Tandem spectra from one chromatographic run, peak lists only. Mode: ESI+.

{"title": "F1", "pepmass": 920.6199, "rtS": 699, "peakList": [[917.9805, 6], [917.9335, 7], [893.4847, 6], [889.9655, 6], [831.1971, 5], [721.5950, 5], [686.7387, 5], [685.7215, 8], [607.6475, 6], [462.1591, 5], [448.0982, 11], [431.0909, 6], [380.0760, 7], [363.0809, 11], [261.2412, 16], [259.2245, 9], [259.1895, 11], [258.2127, 14], [257.2075, 100], [257.1154, 5], [253.1820, 5], [227.0457, 11]]}

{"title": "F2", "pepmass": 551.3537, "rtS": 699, "peakList": [[549.6697, 26], [549.6059, 43], [549.5654, 43], [521.6105, 32], [520.5381, 29], [508.7602, 33], [503.4579, 39], [492.7468, 46], [481.4667, 100], [470.1316, 29], [435.4377, 27], [426.2319, 29], [375.2488, 27], [366.3757, 26], [263.2805, 32], [259.2264, 33], [247.0494, 41], [215.1774, 33], [207.2192, 31], [199.1721, 47], [155.1001, 29], [95.1228, 29]]}

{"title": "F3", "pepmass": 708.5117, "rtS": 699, "peakList": [[665.7653, 9], [664.7623, 43], [663.7585, 100], [608.6735, 7], [607.6693, 13], [553.5884, 3], [552.5834, 11], [551.5809, 32], [497.5015, 2], [496.4957, 15], [495.4930, 52], [440.4083, 3], [439.4044, 13], [383.3152, 3]]}

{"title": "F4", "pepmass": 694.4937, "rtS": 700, "peakList": [[691.7877, 19], [667.7826, 13], [664.7592, 43], [663.7510, 53], [660.5080, 12], [608.6667, 15], [607.6643, 14], [552.5825, 20], [551.5786, 39], [496.4970, 24], [495.4913, 100], [439.4044, 23], [409.3983, 12], [383.3183, 11], [363.0944, 15], [362.3554, 33], [312.0240, 15], [294.3343, 11], [289.0780, 11], [227.0531, 25], [215.2379, 12], [187.2192, 14]]}

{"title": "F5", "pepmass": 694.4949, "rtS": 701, "peakList": [[665.7827, 18], [665.2368, 11], [664.7861, 26], [663.7794, 70], [607.6884, 20], [588.3938, 11], [551.5955, 60], [526.5889, 14], [525.5471, 11], [497.5120, 13], [496.5123, 28], [495.5083, 100], [494.7733, 11], [439.4221, 26], [412.4800, 11], [402.4581, 11], [364.3552, 11], [257.2777, 11], [227.0598, 15], [191.1937, 12], [179.1646, 11], [162.0957, 11]]}

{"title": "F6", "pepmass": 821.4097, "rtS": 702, "peakList": [[821.4149, 6], [819.9092, 7], [819.1969, 6], [806.4327, 7], [795.4353, 6], [794.3913, 7], [727.8214, 7], [708.3134, 7], [688.7836, 6], [687.7758, 14], [686.7726, 46], [685.7719, 100], [490.5536, 6], [363.1174, 6], [360.7580, 6], [360.0777, 7], [355.7541, 7], [266.2896, 7], [227.0658, 11], [162.2101, 10], [159.0359, 7], [158.1634, 6]]}

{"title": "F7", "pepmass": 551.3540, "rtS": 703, "peakList": [[549.6357, 44], [549.5936, 24], [536.6100, 26], [512.8259, 25], [509.8698, 31], [509.8063, 48], [508.7975, 100], [483.5219, 23], [482.4930, 45], [481.4955, 97], [477.9952, 23], [477.5035, 26], [463.4488, 23], [441.3143, 31], [378.4315, 27], [364.4511, 26], [349.3536, 30], [318.0640, 28], [287.2136, 23], [232.2431, 35], [215.1965, 30], [105.1235, 30]]}

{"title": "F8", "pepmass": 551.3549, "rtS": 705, "peakList": [[549.6813, 16], [549.5007, 33], [548.7285, 18], [534.8004, 14], [522.7842, 17], [509.7776, 36], [508.7729, 100], [505.6624, 13], [482.4876, 14], [481.4810, 20], [479.4697, 12], [436.6917, 13], [431.1061, 12], [419.4434, 12], [381.4621, 17], [381.3377, 13], [330.3955, 13], [310.1273, 12], [247.3052, 12], [204.2625, 14], [183.1850, 13], [121.0401, 12]]}

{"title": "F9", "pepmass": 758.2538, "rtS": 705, "peakList": [[756.6308, 34], [755.6130, 100], [755.3323, 37], [754.6756, 38], [751.4713, 29], [748.6312, 32], [739.8995, 30], [734.0259, 30], [728.4282, 27], [722.1035, 29], [691.6909, 27], [687.5894, 53], [686.5814, 38], [635.0449, 30], [520.4036, 31], [408.3494, 30], [252.1943, 30], [226.9995, 86], [173.1145, 44], [143.1141, 28], [123.1254, 31], [94.0841, 49]]}

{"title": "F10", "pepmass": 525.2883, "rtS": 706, "peakList": [[525.2825, 12], [523.7021, 63], [523.5322, 17], [523.3919, 24], [522.7033, 100], [518.9354, 11], [518.4302, 12], [492.3979, 14], [491.9122, 13], [456.4123, 10], [453.3684, 11], [443.4341, 11], [389.9294, 11], [355.3156, 17], [320.9333, 22], [302.3422, 11], [290.1534, 11], [271.3296, 10], [266.0161, 12], [202.0838, 14], [185.9378, 13], [184.9295, 21]]}

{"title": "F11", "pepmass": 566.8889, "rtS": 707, "peakList": [[563.7457, 9], [530.6359, 9], [530.4197, 9], [517.5735, 12], [432.0106, 9], [431.0090, 45], [365.0110, 17], [364.1597, 10], [363.0057, 100], [349.3664, 9], [295.0034, 14], [293.0221, 8], [280.3376, 8], [266.0189, 10], [256.3137, 10], [241.2335, 14], [231.1575, 11], [228.0022, 15], [227.0011, 61], [207.2230, 18], [158.9991, 41], [155.0711, 9]]}

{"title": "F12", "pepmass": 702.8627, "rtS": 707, "peakList": [[700.7624, 12], [700.5555, 12], [699.7133, 14], [690.6473, 14], [685.3504, 11], [685.0884, 13], [663.5925, 25], [635.0059, 17], [607.5264, 15], [551.4454, 12], [499.0088, 29], [495.3712, 36], [431.0060, 100], [402.0217, 12], [363.0060, 32], [361.4110, 12], [302.2939, 13], [295.0022, 16], [229.0168, 12], [227.0017, 66], [161.0021, 11], [159.0007, 14]]}

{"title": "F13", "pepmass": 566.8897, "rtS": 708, "peakList": [[564.4922, 18], [563.5194, 13], [562.4666, 16], [526.6546, 14], [521.6783, 13], [500.0221, 18], [499.2301, 13], [436.4887, 13], [431.0043, 62], [365.0117, 12], [364.0122, 24], [363.0042, 65], [315.1817, 16], [306.3466, 12], [295.0057, 23], [253.1152, 13], [242.2986, 12], [228.0063, 12], [227.0013, 100], [193.1278, 15], [163.0664, 12], [159.0011, 64]]}

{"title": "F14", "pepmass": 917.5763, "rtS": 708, "peakList": [[869.1444, 26], [858.7342, 26], [857.7307, 27], [856.7369, 39], [855.7273, 58], [820.0265, 27], [657.0351, 25], [605.4100, 41], [589.3627, 32], [575.3849, 27], [549.3591, 27], [517.3773, 26], [499.0167, 32], [495.6682, 39], [494.6779, 61], [431.0057, 52], [423.9998, 31], [413.3618, 33], [261.1647, 45], [257.1531, 77], [227.0001, 100], [163.1833, 27]]}

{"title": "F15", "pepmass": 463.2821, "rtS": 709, "peakList": [[463.2785, 39], [461.3853, 23], [460.7021, 23], [460.5185, 21], [433.3878, 21], [393.2997, 56], [373.2874, 25], [326.9490, 23], [314.2460, 25], [311.1907, 30], [297.1290, 24], [287.1982, 23], [284.8720, 20], [259.1870, 20], [257.0157, 25], [230.1603, 27], [226.9987, 100], [199.1348, 22], [186.1195, 23], [169.1175, 26], [159.0001, 26], [157.9199, 33]]}

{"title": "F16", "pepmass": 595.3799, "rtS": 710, "peakList": [[593.4888, 41], [592.7706, 41], [561.4863, 42], [529.1712, 39], [527.4052, 39], [526.3942, 65], [525.3964, 100], [509.3834, 42], [460.0031, 45], [459.3715, 54], [378.0650, 43], [363.0042, 77], [320.9268, 40], [293.0310, 41], [271.2070, 39], [242.9822, 43], [235.1836, 44], [227.0002, 48], [195.2039, 39], [191.0383, 41], [159.0014, 74], [155.1009, 39]]}

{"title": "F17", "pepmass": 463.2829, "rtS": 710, "peakList": [[461.5284, 20], [461.4814, 30], [461.4252, 19], [437.3222, 18], [395.3055, 23], [395.1947, 22], [393.3321, 22], [380.2238, 18], [377.3184, 23], [373.2812, 21], [326.9596, 22], [325.2953, 29], [292.3601, 18], [259.1661, 22], [255.2620, 21], [245.0219, 25], [243.1684, 19], [227.0006, 100], [186.1210, 23], [184.1413, 19], [167.1163, 29], [159.0264, 18]]}

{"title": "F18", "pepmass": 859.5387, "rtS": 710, "peakList": [[857.7722, 38], [857.6580, 36], [857.4996, 65], [857.4332, 38], [857.2610, 53], [857.0958, 42], [857.0076, 100], [855.8519, 33], [820.3861, 32], [817.6860, 37], [607.5309, 33], [591.5306, 45], [572.5534, 40], [555.4701, 32], [471.7488, 39], [441.3859, 32], [430.9944, 31], [267.1576, 34], [233.1945, 30], [227.0022, 61], [217.1958, 31], [217.1489, 31]]}

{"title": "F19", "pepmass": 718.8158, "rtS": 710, "peakList": [[716.9394, 54], [715.7443, 50], [715.5662, 100], [690.3879, 59], [690.1787, 50], [685.5899, 49], [644.8835, 54], [634.5530, 52], [584.0033, 51], [549.4700, 55], [541.9721, 48], [497.4062, 48], [489.9290, 48], [448.0221, 69], [431.0081, 57], [363.0022, 79], [313.2779, 47], [311.2730, 50], [226.9994, 78], [207.1790, 54], [157.1420, 53], [151.1421, 54]]}

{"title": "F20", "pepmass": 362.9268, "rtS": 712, "peakList": [[361.3939, 4], [361.3425, 4], [361.2227, 28], [360.4409, 4], [360.2152, 6], [321.3188, 5], [297.2606, 4], [294.2654, 4], [283.2831, 6], [228.0010, 13], [226.9996, 96], [198.0169, 5], [195.1064, 4], [167.8503, 6], [160.0042, 5], [158.9992, 100], [149.0569, 4], [143.1150, 4], [130.0148, 8], [90.9962, 5], [83.9751, 4], [78.9084, 5]]}

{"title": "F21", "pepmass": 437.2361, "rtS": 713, "peakList": [[435.3710, 52], [435.3081, 73], [434.3778, 66], [434.2585, 49], [388.9278, 51], [379.9983, 51], [371.0612, 50], [320.9282, 100], [315.2182, 62], [313.2177, 61], [301.2307, 51], [266.0263, 59], [247.1480, 50], [239.2022, 46], [195.1370, 61], [145.1054, 68], [129.0804, 48], [119.1154, 49]]}

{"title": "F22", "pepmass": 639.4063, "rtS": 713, "peakList": [[637.5281, 76], [636.8809, 65], [636.6215, 59], [636.5601, 61], [569.4429, 68], [553.4217, 50], [546.9644, 49], [505.0560, 51], [413.0472, 50], [364.0043, 52], [363.0076, 52], [338.3729, 52], [335.2569, 58], [334.0262, 67], [293.7534, 50], [287.2028, 55], [283.3199, 97], [280.3060, 51], [227.0002, 61], [201.0011, 52], [171.1023, 48], [136.1407, 100]]}

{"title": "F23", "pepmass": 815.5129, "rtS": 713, "peakList": [[813.6848, 43], [795.2010, 57], [794.9453, 71], [786.4680, 40], [784.4191, 66], [783.9327, 39], [766.1704, 51], [607.5299, 100], [594.5233, 38], [569.9695, 38], [534.9510, 43], [497.4091, 40], [418.0217, 43], [403.3396, 39], [371.2376, 45], [337.0009, 38], [305.2305, 41], [266.0231, 44], [228.0130, 46], [226.9976, 99], [207.1731, 37], [164.9643, 41]]}

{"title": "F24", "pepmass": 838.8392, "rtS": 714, "peakList": [[835.7363, 11], [824.5052, 11], [801.7397, 9], [783.4937, 9], [773.7296, 9], [771.6551, 11], [704.0527, 11], [703.0260, 39], [635.0182, 12], [567.0184, 33], [565.3746, 9], [470.0349, 13], [432.0237, 16], [431.0059, 12], [363.0119, 12], [341.1775, 9], [310.2667, 12], [266.0259, 12], [228.0045, 9], [227.0054, 100], [176.1857, 9], [159.0014, 15]]}

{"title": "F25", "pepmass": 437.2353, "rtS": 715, "peakList": [[435.3889, 34], [435.3457, 40], [435.2761, 45], [434.8184, 43], [434.3968, 100], [393.4101, 43], [382.4099, 41], [376.3000, 40], [371.2464, 39], [362.2211, 44], [320.9241, 70], [264.0533, 60], [233.0423, 49], [229.1571, 48], [227.0117, 62], [189.0399, 67], [172.1628, 47], [151.1826, 44], [133.1176, 62], [115.1376, 48]]}

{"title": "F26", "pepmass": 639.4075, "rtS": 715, "peakList": [[637.7346, 62], [637.5938, 43], [603.4706, 46], [571.5965, 60], [570.4711, 65], [569.4520, 100], [507.9766, 44], [470.0328, 58], [431.0082, 51], [402.1237, 43], [387.3969, 42], [365.0298, 48], [351.7998, 49], [334.0370, 46], [311.3826, 49], [300.2375, 42], [283.3322, 68], [279.2878, 41], [274.1721, 51], [227.0006, 72], [159.0028, 46], [147.1496, 52]]}

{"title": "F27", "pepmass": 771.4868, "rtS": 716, "peakList": [[769.8243, 13], [769.3679, 18], [767.9219, 11], [758.8702, 11], [758.6125, 12], [758.3602, 15], [688.0971, 12], [635.1763, 18], [567.1640, 20], [552.0977, 20], [499.1397, 55], [470.1650, 12], [470.1359, 17], [431.1198, 29], [379.4235, 12], [363.1475, 11], [363.1016, 33], [227.0582, 100], [179.2200, 12], [159.0410, 22], [156.1492, 11], [108.1423, 11]]}

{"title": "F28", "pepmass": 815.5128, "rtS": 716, "peakList": [[813.4791, 51], [795.3833, 57], [795.1544, 100], [769.3845, 53], [758.3790, 81], [699.7913, 56], [567.1553, 66], [544.1931, 63], [447.4742, 54], [430.4910, 51], [405.0190, 51], [363.0958, 71], [350.3913, 51], [287.2955, 50], [269.0929, 50], [266.1007, 50], [265.8011, 52], [227.0592, 81], [200.2155, 60], [159.0406, 80], [147.1894, 57], [77.0691, 55]]}

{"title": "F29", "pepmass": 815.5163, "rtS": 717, "peakList": [[798.7125, 68], [783.8976, 71], [777.1212, 71], [770.6363, 83], [750.8918, 78], [742.8323, 67], [735.6251, 68], [722.6061, 75], [679.0490, 68], [665.4384, 93], [649.2337, 66], [635.7310, 75], [613.6996, 71], [545.9383, 64], [543.1948, 79], [473.1903, 68], [431.1235, 97], [387.9335, 78], [363.0951, 100], [227.0621, 80], [173.1987, 71], [147.1731, 66]]}

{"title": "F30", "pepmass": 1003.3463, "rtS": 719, "peakList": [[971.2830, 11], [920.7427, 9], [917.5439, 12], [900.7612, 11], [881.7614, 9], [872.2203, 10], [836.8314, 10], [703.2027, 18], [569.5966, 10], [525.0764, 10], [495.8079, 48], [494.8045, 100], [462.1408, 10], [455.9563, 10], [431.1260, 26], [363.1014, 20], [351.2328, 10], [307.0305, 13], [266.0922, 14], [243.0448, 9], [227.0624, 38], [165.2085, 11]]}

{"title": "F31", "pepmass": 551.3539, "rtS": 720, "peakList": [[549.8513, 7], [549.6569, 7], [549.6119, 8], [548.6194, 8], [547.3350, 5], [536.7724, 5], [520.8329, 5], [510.7932, 8], [509.7909, 21], [508.8586, 5], [508.7898, 100], [493.8244, 4], [481.4999, 11], [465.4711, 7], [421.4420, 5], [314.1200, 5], [243.2429, 5], [222.0839, 6], [211.0693, 5], [157.1516, 4], [155.8988, 5], [91.0226, 5]]}

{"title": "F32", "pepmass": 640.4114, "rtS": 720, "peakList": [[637.8090, 60], [637.7330, 77], [624.6622, 51], [570.5914, 100], [569.7806, 49], [569.5791, 83], [521.8375, 49], [513.5187, 49], [492.7677, 49], [459.1789, 58], [402.1384, 52], [384.4012, 55], [376.3799, 90], [370.0612, 57], [363.1105, 58], [259.2388, 48], [229.0681, 61], [227.0569, 57], [217.2100, 60], [159.0339, 64], [136.1761, 71], [122.1584, 58]]}

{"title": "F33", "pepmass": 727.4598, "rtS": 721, "peakList": [[725.0840, 12], [711.3199, 16], [710.8243, 12], [686.7734, 58], [686.6890, 12], [685.7700, 100], [660.7664, 14], [658.6784, 13], [626.7114, 16], [614.2156, 18], [519.5773, 15], [500.0481, 12], [499.0292, 13], [489.5578, 13], [479.4926, 11], [470.5202, 13], [454.5343, 11], [446.5061, 11], [253.0051, 13], [227.0621, 19], [201.0464, 11], [135.0685, 13]]}

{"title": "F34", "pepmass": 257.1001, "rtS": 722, "peakList": [[239.2675, 73], [218.2714, 98], [202.1091, 71], [184.1914, 66], [179.1951, 71], [173.1929, 77], [91.0173, 100]]}

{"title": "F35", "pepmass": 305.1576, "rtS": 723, "peakList": [[303.3583, 23], [303.2110, 100], [303.1728, 63], [294.0461, 25], [259.1485, 23], [257.2263, 36], [215.1394, 30], [198.1158, 26]]}

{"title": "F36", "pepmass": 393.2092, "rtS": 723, "peakList": [[391.3752, 80], [391.3300, 53], [359.8934, 63], [304.1597, 50], [227.0099, 100], [159.0012, 63], [90.9972, 67]]}

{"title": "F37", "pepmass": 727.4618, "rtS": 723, "peakList": [[725.2952, 12], [724.7807, 15], [724.6682, 12], [723.8539, 13], [723.6754, 12], [714.4008, 15], [711.1591, 14], [710.9044, 27], [698.8081, 16], [687.6207, 14], [686.6044, 40], [685.6030, 100], [657.5167, 25], [615.5334, 12], [607.8536, 13], [257.9004, 13], [252.9457, 13], [236.2085, 16], [227.0055, 12], [199.0863, 13], [164.9593, 12], [162.1288, 16]]}

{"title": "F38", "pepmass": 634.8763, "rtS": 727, "peakList": [[633.3436, 11], [633.2935, 8], [632.4745, 12], [631.5568, 8], [631.4800, 14], [631.3785, 10], [627.2826, 9], [569.3145, 12], [565.5316, 8], [564.4602, 9], [545.2327, 9], [499.9104, 8], [481.2775, 8], [469.9214, 8], [430.9176, 50], [363.9341, 14], [362.9266, 86], [227.9621, 8], [226.9527, 100], [191.1071, 8], [158.9638, 21], [136.1113, 8]]}

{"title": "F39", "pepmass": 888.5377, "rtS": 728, "peakList": [[888.5460, 100], [886.5698, 15], [853.0501, 15], [831.3737, 16], [827.5104, 19], [825.2961, 14], [822.9080, 13], [692.4578, 14], [610.2721, 17], [608.2703, 14], [517.2347, 13], [498.9319, 13], [494.5645, 17], [467.5290, 24], [466.5407, 27], [409.2613, 15], [386.9344, 14], [375.2517, 14], [265.9687, 23], [243.9409, 14], [227.9514, 17], [226.9543, 46]]}

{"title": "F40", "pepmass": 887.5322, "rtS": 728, "peakList": [[887.5386, 100], [885.6690, 14], [882.0801, 10], [828.5354, 13], [827.5134, 14], [794.7787, 10], [741.8268, 8], [649.3929, 8], [566.8832, 10], [503.2454, 10], [498.9194, 10], [494.5622, 8], [483.5514, 9], [467.5412, 9], [466.5379, 22], [446.7762, 8], [400.2608, 11], [361.2251, 9], [359.1967, 8], [294.9394, 8], [228.9565, 8], [226.9557, 16]]}

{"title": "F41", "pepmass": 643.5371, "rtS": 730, "peakList": [[643.5284, 38], [641.7482, 20], [641.5718, 72], [640.5652, 100], [639.7463, 15], [639.5676, 35], [631.5658, 13], [628.6927, 13], [563.5131, 14], [511.8913, 13], [402.0371, 18], [388.3906, 30], [387.3893, 34], [243.2125, 15], [228.2006, 14], [227.0041, 45], [201.0001, 21], [193.1264, 13], [159.0029, 25], [129.1044, 13], [122.1291, 32], [108.1061, 21]]}

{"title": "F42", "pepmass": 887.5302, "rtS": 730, "peakList": [[884.8901, 33], [876.6672, 26], [868.0368, 24], [853.2922, 24], [851.7985, 23], [827.6981, 38], [816.7214, 27], [815.6761, 23], [651.5891, 25], [594.4312, 24], [500.0284, 26], [499.0292, 25], [494.6779, 43], [490.4649, 23], [468.6573, 56], [467.6508, 38], [448.0111, 27], [420.3649, 23], [394.4068, 24], [268.2952, 29], [266.0255, 42], [227.0067, 100]]}

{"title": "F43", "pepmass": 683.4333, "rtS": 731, "peakList": [[681.6247, 74], [681.5129, 43], [680.7412, 48], [680.6395, 54], [669.8199, 46], [664.6731, 46], [663.6215, 49], [613.4734, 100], [607.5423, 47], [605.0181, 44], [571.1838, 44], [545.0589, 48], [476.0515, 59], [432.3781, 50], [403.4189, 46], [392.6888, 43], [240.1735, 44], [237.1968, 43], [227.0036, 96], [159.0031, 62], [150.1647, 46], [135.1141, 44]]}

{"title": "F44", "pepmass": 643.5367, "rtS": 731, "peakList": [[641.5635, 49], [640.5641, 84], [640.4857, 23], [640.3990, 22], [639.5565, 38], [573.5125, 25], [544.3900, 23], [525.4604, 23], [513.3799, 24], [441.0634, 22], [404.9036, 26], [403.4389, 25], [387.3890, 100], [373.3741, 37], [349.9847, 22], [311.3763, 24], [305.0479, 22], [266.0287, 26], [252.9464, 27], [218.1827, 25], [199.0042, 26], [133.1362, 22]]}

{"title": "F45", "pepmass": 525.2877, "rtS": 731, "peakList": [[523.7222, 73], [523.5950, 15], [523.5321, 13], [523.4064, 12], [522.7231, 100], [521.5619, 8], [520.7122, 9], [509.5626, 9], [507.5337, 10], [482.0942, 13], [460.3829, 13], [459.0623, 29], [419.1005, 9], [388.9506, 14], [339.0382, 8], [331.2476, 9], [320.9391, 9], [257.0211, 10], [256.3227, 11], [227.0083, 11], [184.9305, 9], [127.0096, 11]]}

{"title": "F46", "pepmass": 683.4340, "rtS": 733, "peakList": [[681.7053, 44], [681.6488, 75], [681.6079, 58], [681.5660, 66], [681.3978, 49], [681.2063, 88], [680.6985, 87], [672.7948, 44], [669.8242, 48], [652.1896, 43], [649.0468, 44], [614.4814, 57], [613.5035, 50], [613.4682, 46], [597.1557, 45], [482.4258, 43], [431.3972, 44], [388.0164, 44], [263.1971, 52], [227.0031, 100], [191.1451, 43], [147.1473, 63]]}

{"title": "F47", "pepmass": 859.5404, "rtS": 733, "peakList": [[858.0322, 30], [857.7742, 45], [857.5281, 47], [857.4802, 60], [856.7453, 39], [855.8108, 26], [846.9995, 28], [820.2288, 35], [795.2273, 27], [783.9404, 25], [638.3558, 25], [637.5565, 27], [620.0424, 25], [471.7654, 26], [431.0150, 38], [363.0118, 32], [326.2882, 25], [322.2987, 25], [291.2932, 25], [227.0058, 100], [169.1235, 27], [139.1134, 27]]}

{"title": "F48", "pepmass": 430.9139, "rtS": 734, "peakList": [[429.3767, 4], [428.4727, 2], [428.4318, 3], [427.5110, 3], [415.4913, 3], [415.4495, 8], [387.4336, 2], [368.3848, 2], [363.0957, 11], [362.1566, 2], [321.0155, 2], [295.0897, 4], [287.3064, 4], [266.0907, 3], [257.2451, 3], [229.0582, 2], [228.0638, 4], [227.1743, 3], [227.0601, 100], [198.0726, 3], [159.0395, 21], [125.1420, 4]]}

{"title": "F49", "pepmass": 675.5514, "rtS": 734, "peakList": [[673.6556, 12], [672.8299, 15], [643.2408, 12], [629.8619, 15], [607.1914, 13], [576.6473, 12], [541.1107, 12], [470.1410, 18], [402.1289, 12], [363.0934, 15], [348.4282, 27], [347.4192, 36], [291.3358, 12], [266.0885, 14], [264.2915, 14], [263.2859, 58], [236.2474, 14], [235.2423, 100], [223.2449, 12], [138.1599, 12], [135.0676, 11], [130.0552, 14]]}

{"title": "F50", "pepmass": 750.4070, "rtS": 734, "peakList": [[748.8503, 6], [748.3566, 8], [748.2170, 8], [748.1112, 12], [747.8566, 6], [747.6017, 9], [747.5394, 4], [747.3438, 12], [747.2080, 13], [725.8333, 4], [713.7314, 5], [712.7220, 13], [711.7214, 44], [710.7253, 42], [709.7194, 100], [696.6929, 5], [693.6859, 7], [685.7902, 4], [631.7292, 4], [410.4829, 4], [373.4072, 5], [159.0422, 4]]}

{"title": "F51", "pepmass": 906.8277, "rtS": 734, "peakList": [[904.9974, 11], [903.9924, 60], [895.0186, 12], [771.2144, 19], [729.1967, 10], [704.2285, 15], [703.2063, 19], [676.6326, 11], [635.1822, 21], [575.5339, 10], [567.1628, 18], [550.5123, 11], [499.1394, 16], [491.5564, 11], [491.2430, 11], [431.1200, 11], [363.0972, 21], [295.0832, 13], [266.0894, 25], [227.0590, 100], [196.2361, 11], [159.0384, 20]]}

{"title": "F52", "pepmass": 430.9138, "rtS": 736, "peakList": [[429.3752, 5], [428.5140, 5], [428.4474, 6], [415.4606, 4], [385.3708, 5], [375.3735, 6], [373.4321, 5], [363.1027, 5], [354.4226, 5], [303.2472, 5], [295.0822, 4], [261.2579, 5], [259.2426, 5], [235.2564, 5], [228.0650, 4], [227.0605, 100], [184.9727, 6], [159.0419, 15], [133.1457, 5], [130.0490, 5], [91.0190, 6]]}

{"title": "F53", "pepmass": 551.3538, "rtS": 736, "peakList": [[549.6277, 38], [548.6395, 27], [540.6021, 25], [513.2658, 22], [508.7826, 32], [503.4854, 32], [492.7823, 32], [482.5025, 44], [481.4909, 100], [468.7809, 25], [465.4655, 24], [441.5011, 22], [344.1690, 34], [332.1294, 25], [325.3654, 27], [266.0965, 24], [239.2641, 22], [227.0593, 30], [195.2178, 23], [183.1901, 23], [155.1393, 23], [151.1071, 30]]}

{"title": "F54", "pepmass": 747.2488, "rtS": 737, "peakList": [[745.1960, 4], [711.7224, 17], [711.3264, 2], [710.7258, 37], [709.7231, 100]]}

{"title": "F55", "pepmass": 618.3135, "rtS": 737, "peakList": [[580.5684, 9], [579.5643, 27], [578.5707, 19], [577.5667, 58], [562.5174, 13], [524.4799, 8], [523.4738, 38], [522.4797, 38], [521.4769, 74], [481.4903, 6], [345.2284, 6], [336.2307, 6], [335.2298, 18], [334.2314, 11], [333.2304, 50], [318.2139, 10], [317.2083, 35], [316.2116, 18], [315.2083, 100], [299.1681, 6], [253.1852, 7], [191.2377, 7]]}

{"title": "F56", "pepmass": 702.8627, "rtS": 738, "peakList": [[700.7509, 14], [700.3128, 11], [699.9103, 11], [635.7280, 18], [576.6309, 12], [569.5777, 11], [568.6528, 11], [567.1606, 22], [499.1459, 37], [466.7529, 11], [431.1205, 100], [402.1306, 11], [401.4177, 13], [363.1019, 88], [345.3241, 19], [297.3722, 15], [295.0732, 12], [237.2790, 12], [227.0604, 94], [198.0763, 12], [159.0415, 68], [136.1114, 15]]}

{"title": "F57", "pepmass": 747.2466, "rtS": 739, "peakList": [[711.5490, 23], [710.5538, 34], [709.5507, 100]]}

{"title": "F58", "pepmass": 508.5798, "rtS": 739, "peakList": [[506.6864, 100], [506.4693, 57], [505.3941, 43], [492.6709, 45], [483.4190, 38], [470.4536, 37], [450.8951, 38], [442.4024, 40], [441.4089, 37], [439.3426, 65], [438.3376, 38], [437.3464, 97], [367.7546, 43], [288.2135, 41], [283.2507, 38], [275.2315, 37], [256.3153, 74], [254.2077, 46], [228.2875, 38], [227.0087, 86], [216.0766, 43], [204.1189, 38]]}

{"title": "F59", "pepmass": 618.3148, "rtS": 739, "peakList": [[616.4913, 12], [615.7258, 14], [614.6932, 14], [579.4185, 22], [578.4490, 20], [577.4245, 39], [524.3375, 13], [523.3885, 13], [523.3429, 31], [522.3536, 17], [521.3475, 52], [481.3828, 10], [345.0938, 10], [336.1524, 13], [335.1418, 28], [333.1488, 30], [318.1315, 15], [317.1324, 29], [315.1334, 100], [266.0272, 16], [227.0071, 16], [129.1540, 13]]}

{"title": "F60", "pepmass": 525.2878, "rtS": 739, "peakList": [[523.7239, 77], [523.5485, 19], [522.7192, 100], [522.4783, 23], [522.4296, 18], [507.5334, 13], [506.6100, 15], [485.5220, 15], [465.6508, 17], [441.4436, 14], [439.2675, 13], [389.9442, 13], [388.9483, 12], [337.2189, 13], [325.1514, 14], [320.9342, 15], [291.1949, 13], [273.1945, 16], [270.3364, 14], [262.0264, 12], [237.0434, 14], [207.0814, 13]]}

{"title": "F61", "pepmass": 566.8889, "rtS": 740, "peakList": [[565.3623, 20], [564.5988, 15], [563.3439, 13], [549.6068, 12], [522.5573, 14], [508.2770, 12], [430.9156, 46], [412.1428, 11], [363.9350, 18], [362.9247, 100], [298.9843, 14], [294.9443, 33], [294.0287, 12], [292.9649, 13], [282.3124, 12], [282.2832, 20], [264.2675, 19], [240.2668, 11], [227.9569, 16], [226.9507, 93], [178.8923, 11], [158.9627, 30]]}

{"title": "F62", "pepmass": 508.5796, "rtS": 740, "peakList": [[508.5789, 100], [506.5635, 11], [506.3539, 5], [506.2106, 6], [505.8524, 6], [505.2752, 5], [464.5153, 4], [463.7027, 5], [442.2941, 7], [441.2963, 7], [391.9478, 6], [374.9914, 5], [371.1575, 8], [302.0999, 5], [282.3199, 5], [271.3293, 5], [265.9633, 4], [257.2623, 5], [256.2982, 10], [254.2799, 6], [199.0966, 5], [129.9864, 7]]}

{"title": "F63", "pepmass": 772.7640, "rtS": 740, "peakList": [[772.7701, 60], [770.8450, 33], [769.1008, 13], [736.5079, 11], [727.1504, 13], [702.8668, 13], [696.6710, 12], [635.8873, 13], [634.8765, 44], [566.8832, 60], [511.3192, 13], [498.8990, 56], [482.8129, 12], [469.9268, 14], [453.7961, 12], [431.9186, 17], [430.9125, 55], [362.9251, 38], [287.3205, 11], [230.1459, 11], [226.9516, 100], [196.1143, 14]]}

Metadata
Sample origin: Cyanobacteria
Mass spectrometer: maXis
Preparation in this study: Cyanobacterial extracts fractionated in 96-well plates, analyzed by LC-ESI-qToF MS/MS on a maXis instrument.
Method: LC-ESI-qToF MS/MS, maXis
Data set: Cyanobacteria
